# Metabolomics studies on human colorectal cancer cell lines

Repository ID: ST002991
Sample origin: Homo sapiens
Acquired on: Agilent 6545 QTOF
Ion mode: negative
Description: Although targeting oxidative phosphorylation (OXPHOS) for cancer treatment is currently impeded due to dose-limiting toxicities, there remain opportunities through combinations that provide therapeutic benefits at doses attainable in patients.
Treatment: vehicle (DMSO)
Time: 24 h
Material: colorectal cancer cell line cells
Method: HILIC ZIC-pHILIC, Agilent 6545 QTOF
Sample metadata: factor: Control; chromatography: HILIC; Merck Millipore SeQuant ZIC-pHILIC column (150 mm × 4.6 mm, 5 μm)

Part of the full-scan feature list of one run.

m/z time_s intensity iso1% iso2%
426.020 1033 6.1e4 13 -
127.051 1035 4.3e4 - -
167.043 1035 1.5e4 - -
145.062 1036 7.0e5 - -
145.076 1036 2.8e5 - -
325.145 1036 1.7e4 - -
325.123 1037 3.6e4 - -
127.065 1037 2.2e4 - -
270.076 1037 1.1e4 26 -
292.057 1038 1.4e4 - -
79.958 1042 6.9e4 - -
304.070 1042 1.3e4 - -
132.030 1042 1.9e5 5 1
132.045 1042 9.4e4 - -
88.052 1042 2.0e4 9 -
124.007 1043 9.5e5 - -
124.021 1043 3.6e5 3 -
79.969 1044 3.3e4 - -
1045.005 1044 1.3e4 - -
88.041 1045 3.9e4 - -
271.003 1045 1.4e4 - -
126.004 1046 3.2e4 - -
125.011 1046 2.3e4 - -
323.027 1049 2.0e4 - -
297.971 1050 1.4e4 16 20
606.075 1051 3.9e5 20 5
710.046 1052 1.6e4 - -
131.046 1052 1.9e4 - -
628.056 1054 5.0e4 22 7
613.138 1054 1.3e4 - -
650.037 1054 2.0e4 - -
672.018 1060 1.3e4 - -
214.048 1060 4.8e4 10 -
214.066 1062 2.5e4 8 -
117.019 1063 1.3e4 - -
147.030 1066 1.2e4 - -
294.903 1075 1.4e4 - -
334.895 1075 1.2e4 - -
74.025 1077 1.2e4 - -
104.035 1080 1.1e5 4 1
228.931 1081 1.3e4 6 -
104.048 1083 5.8e4 - -
188.939 1084 1.7e4 - -
122.968 1085 2.3e4 - -
96.981 1099 1.4e4 - -
78.960 1102 2.6e4 - -
96.972 1103 2.1e4 - -
78.970 1106 1.5e4 - -
505.987 1110 2.7e4 16 -
506.013 1111 1.3e4 - -
333.058 1117 2.0e4 - -
115.004 1123 8.7e4 5 -
71.014 1123 2.1e4 - -
133.028 1124 2.0e5 5 -
89.037 1124 1.2e4 - -
133.014 1125 3.8e5 5 1
89.024 1125 2.3e4 - -
115.016 1125 4.3e4 - -
565.048 1136 1.4e4 - -
249.027 1136 3.9e5 - -
249.994 1136 5.6e4 - -
259.019 1154 2.7e4 11 -
232.924 1157 5.1e4 - -
136.951 1157 1.2e4 - -
174.955 1158 1.2e4 - -
173.957 1161 1.9e4 - -
172.958 1162 1.6e5 - -
154.947 1162 1.0e5 - -
172.973 1162 8.1e4 - -
232.943 1162 2.5e4 - -
136.937 1163 2.6e4 - -
155.947 1163 1.2e4 - -
154.962 1163 5.3e4 - -
174.958 1165 1.3e4 - -
61.989 1171 1.8e4 - -
239.022 1175 1.7e4 - -
154.062 1177 4.8e4 - -
181.060 1177 3.2e4 - -
283.029 1177 2.2e4 16 7
221.012 1177 1.9e4 - -
201.038 1177 1.7e4 - -
180.059 1179 1.4e5 - -
161.045 1179 1.1e5 - -
359.139 1179 8.1e4 - -
180.076 1179 7.7e4 19 2
99.009 1179 2.4e4 - -
154.077 1180 2.3e4 - -
117.019 1180 1.6e4 - -
141.019 1180 1.3e4 11 -
367.105 1180 1.3e4 15 -
99.021 1180 1.2e4 - -
161.061 1180 5.3e4 9 -
125.024 1180 2.5e4 - -
179.088 1181 4.0e5 - -
359.118 1181 1.6e5 14 4
87.009 1181 5.6e4 - -
87.021 1181 3.0e4 - -
125.038 1181 1.2e4 - -
179.056 1182 3.0e6 - -
249.027 1208 3.8e5 - -
